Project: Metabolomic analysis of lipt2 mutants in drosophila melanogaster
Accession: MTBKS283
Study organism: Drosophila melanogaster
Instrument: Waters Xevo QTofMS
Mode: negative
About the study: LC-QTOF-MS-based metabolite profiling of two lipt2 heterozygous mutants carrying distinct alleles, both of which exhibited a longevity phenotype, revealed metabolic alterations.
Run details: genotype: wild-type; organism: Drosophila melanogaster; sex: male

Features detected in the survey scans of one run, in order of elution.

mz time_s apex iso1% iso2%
172.828 203 9.1e0 - -
214.987 204 6.8e0 - -
60.017 206 5.7e0 - -
87.047 208 5.1e0 - -
142.023 212 1.2e1 - -
143.020 213 3.0e0 - -
87.046 214 5.1e0 - -
91.008 217 4.7e0 - -
120.041 217 3.0e0 - -
122.022 219 8.1e0 - -
93.034 220 4.9e0 - -
118.919 220 7.1e0 - -
242.966 222 8.1e0 - -
156.097 222 3.0e0 - -
102.957 224 5.1e0 - -
128.004 224 3.0e0 - -
89.023 225 9.1e0 - -
201.025 225 6.1e0 - -
78.958 227 2.0e0 - -
96.962 228 6.1e0 - -
87.048 228 3.0e0 - -
223.018 229 4.1e0 - -
59.883 229 2.0e0 - -
240.968 230 1.1e1 - -
105.020 231 3.0e0 - -
270.978 231 2.0e0 - -
158.985 231 5.1e0 - -
128.965 232 6.1e0 - -
89.027 232 6.1e0 - -
143.016 234 7.1e0 - -
284.992 235 5.1e0 - -
117.013 236 7.0e0 - -
228.161 236 6.1e0 - -
59.220 236 2.0e0 - -
60.015 238 1.0e1 - -
242.961 238 8.1e0 - -
89.017 238 4.1e0 - -
70.948 240 4.1e0 - -
201.027 241 7.1e0 - -
87.046 241 5.1e0 - -
